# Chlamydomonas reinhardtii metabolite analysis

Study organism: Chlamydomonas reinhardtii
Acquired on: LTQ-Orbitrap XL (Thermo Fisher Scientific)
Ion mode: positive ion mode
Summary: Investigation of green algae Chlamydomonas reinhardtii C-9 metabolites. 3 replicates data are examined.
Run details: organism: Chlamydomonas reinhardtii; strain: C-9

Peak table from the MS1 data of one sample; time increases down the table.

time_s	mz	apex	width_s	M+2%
1898	890.9386	3.2e4	37	-
1901	1475.3017	3.9e4	53	-
1904	170.0490	9.6e4	21	-
1904	1656.5735	3.6e4	15	-
1907	1639.5463	1.5e5	18	40
1907	563.8418	3.4e4	18	-
1910	1661.5289	4.1e4	18	-
1910	895.4945	4.1e4	23	-
1910	810.3762	4.0e4	69	-
1910	743.0325	3.1e4	104	-
1913	284.0183	1.0e5	211	-
1913	235.1751	8.6e4	78	-
1913	177.9961	8.1e4	57	-
1913	810.9406	4.7e4	69	-
1913	204.9569	3.7e4	28	-
1913	1146.0543	2.9e4	31	-
1922	618.5865	6.4e4	56	-
1929	392.2874	3.6e4	39	-
1929	534.9360	3.4e4	35	-
1929	1150.6786	3.0e4	25	-
1932	618.8372	7.6e4	62	-
1932	558.2486	4.7e4	71	-
1932	810.3817	4.5e4	92	-
1932	555.2668	3.3e4	96	-
1932	574.6988	3.3e4	67	-
1935	235.1858	9.1e4	73	-
1935	235.1752	8.1e4	42	-
1935	619.0881	6.3e4	65	-
1935	252.2168	5.5e4	465	-
1935	282.2215	5.5e4	238	-
1935	810.9495	4.4e4	95	-
1935	609.3023	3.5e4	124	-
1935	1033.2140	3.2e4	26	-
1935	376.0479	3.1e4	44	-
1938	277.8358	1.6e5	35	-
1938	164.0917	9.1e4	29	-
1938	760.8017	3.8e4	29	-
1942	416.2501	7.6e4	32	-
1942	150.0761	4.8e4	19	-
1942	718.1220	4.3e4	35	-
1942	559.5866	3.6e4	78	-
1942	1362.2639	3.4e4	155	-
1942	838.9252	3.0e4	228	-
1945	181.9881	8.1e4	13	-
1945	810.8790	4.8e4	111	-
1945	555.6012	3.8e4	26	-
1948	285.9170	6.9e4	194	-
1948	529.1242	6.5e4	19	-
1948	1110.6661	3.6e4	158	-
1948	1033.1135	3.4e4	54	-
1948	513.6531	3.2e4	13	-
1951	1360.7595	4.6e4	108	-
1951	348.0701	3.6e4	208	-
1951	837.3739	3.4e4	19	-
1955	1026.3126	1.1e5	19	-
1955	209.9460	9.1e4	38	-
1955	1823.5809	7.3e4	16	-
1955	158.9638	7.0e4	70	-
1955	226.9514	4.3e4	83	-
1958	173.0784	7.9e4	197	-
1958	928.2634	6.4e4	22	-
1958	814.9880	3.1e4	102	-
1961	1801.5991	1.5e5	19	35
1961	1148.3500	3.9e4	29	-
1964	1289.3333	4.2e4	19	-
1964	816.9849	3.6e4	89	-
1964	1115.0533	3.1e4	158	-
1964	890.9388	2.9e4	151	-
1964	837.8754	2.9e4	77	-
1967	1080.8859	9.3e4	96	-
1967	194.1175	3.8e4	205	-
1970	964.4624	4.0e4	67	-
1974	419.6916	4.1e4	96	-
1974	578.8126	4.0e4	123	-
1977	1721.1846	4.1e4	51	-
1980	1146.7539	1.4e5	399	-
1980	558.2529	1.1e5	29	-
1980	199.9987	3.9e4	45	-
1980	235.1707	3.9e4	92	-
1980	235.1886	3.4e4	45	-
1983	577.8138	3.9e4	32	-
1987	239.6477	4.1e4	57	-
1990	419.1909	1.1e5	54	-
1990	418.9416	8.3e4	38	-
1990	235.1849	7.8e4	45	-
1990	810.4396	6.4e4	100	-
1990	501.7823	4.3e4	29	-
1990	810.8893	4.1e4	19	-
1990	376.0475	3.1e4	61	-
1993	164.0917	1.0e5	29	-
1993	150.0760	6.5e4	22	-
1993	184.1120	3.3e4	201	-
1993	609.3033	2.9e4	122	-
1996	334.8572	1.2e5	35	-
1996	419.4413	1.0e5	83	-
1996	163.1328	7.8e4	185	-
1996	578.3108	6.2e4	102	-
1996	286.8395	4.3e4	41	-
1996	1841.6164	4.2e4	22	-
1996	544.0414	3.2e4	45	-
1996	422.0032	3.1e4	157	-
1996	541.9485	3.0e4	173	-
1996	1289.1363	3.0e4	32	-
1999	731.3879	3.1e4	54	-
1999	1033.1140	3.0e4	26	-
2002	1148.0148	8.3e4	29	-
2006	1147.9041	7.1e4	13	-
2006	1963.6519	6.7e4	19	47
2006	1009.2899	6.0e4	16	-
2006	180.1293	4.5e4	44	-
2006	1009.7919	3.2e4	13	-
2006	411.7046	3.1e4	82	-
2006	306.7471	2.9e4	164	-
2009	222.6556	1.5e5	25	-
2009	559.2532	8.3e4	102	-
2009	1001.3033	6.8e4	16	-
2009	810.3760	4.6e4	46	-
2009	1766.6088	3.9e4	19	-
2009	235.1688	3.5e4	44	-
2012	235.1915	3.0e4	110	-
2015	152.9471	1.8e5	36	-
2015	220.9345	1.3e5	34	-
2015	829.8897	1.2e5	43	-
2018	271.9163	7.5e4	36	-
2018	852.8925	4.1e4	25	-
2018	203.0338	3.0e4	33	-
2021	221.7494	8.2e4	43	-
2021	177.9576	6.1e4	43	-
2021	1296.2602	4.2e4	28	-
2021	1296.1366	3.5e4	31	-
2025	829.3881	1.5e5	39	-
2025	554.2637	1.4e5	46	-
2025	282.9048	8.4e4	24	-
2025	171.0057	8.1e4	33	-
2025	214.9175	4.8e4	24	-
2025	554.5990	4.1e4	43	-
2025	296.9705	4.0e4	27	-
2025	429.6856	3.8e4	21	-
2025	359.9025	3.5e4	18	-
2025	327.1787	3.3e4	39	-
2025	609.2624	3.0e4	27	-
2025	223.9631	2.9e4	62	-
2028	288.9191	8.4e4	36	-
2028	155.5048	6.9e4	24	-
2028	256.1457	5.7e4	46	-
2028	154.4857	5.4e4	31	-
2028	1295.8848	3.8e4	39	-
2028	235.0002	3.4e4	36	-
2028	260.9242	2.9e4	36	-
2030	213.0182	1.6e5	33	-
2030	415.9495	1.6e5	43	-
2030	233.9665	3.7e4	36	-
2030	581.2453	3.3e4	27	-
2030	852.3909	3.1e4	49	-
2030	273.9545	2.9e4	30	-
2034	266.2325	4.1e4	138	-
2034	820.1521	2.9e4	27	-
2036	1296.0098	3.8e4	39	-
2036	1033.5152	2.9e4	30	-
2040	157.0942	4.0e4	46	-
2043	1082.3295	8.8e4	21	-
2051	810.9427	3.8e4	28	-
2051	181.9879	3.1e4	34	-
2058	1148.7605	5.6e4	43	-
2058	874.9461	4.4e4	74	-
2061	178.0354	9.1e4	1007	-
2061	164.0917	7.7e4	22	-
2061	294.2637	7.6e4	441	-
2061	235.1747	7.2e4	91	-
2061	810.4521	4.8e4	37	-
2061	172.9563	3.9e4	61	-
2061	150.0761	3.6e4	22	-
2061	261.1307	3.4e4	68	-
2064	810.3833	4.8e4	71	-
2064	1033.1143	4.5e4	37	-
2064	378.0436	4.3e4	41	-
2064	419.6918	3.6e4	44	-
2064	609.3046	3.4e4	46	-
2064	376.0282	3.2e4	31	-
2064	609.2608	3.1e4	31	-
2064	215.1253	3.0e4	193	-
2064	319.9544	2.9e4	37	-
2067	399.0004	5.2e4	80	-
2067	239.0883	2.9e4	19	-
2070	1721.0188	4.0e4	31	-
2074	1178.5984	3.0e4	15	-
2077	1147.7576	1.1e5	398	-
2077	200.9956	9.2e4	28	-
2077	195.1226	4.1e4	359	-
2077	224.1856	4.0e4	18	-
2077	286.0153	3.6e4	211	-
2080	217.9984	8.5e4	28	-
2080	158.9637	6.1e4	28	-
2080	209.9460	5.5e4	28	-
2080	1163.3554	4.1e4	12	-
2083	204.9667	1.8e5	31	-
2083	282.0212	1.3e5	205	-
2083	176.9719	1.1e5	58	-
2083	688.3280	1.0e5	34	-
2083	1033.2148	9.1e4	21	-
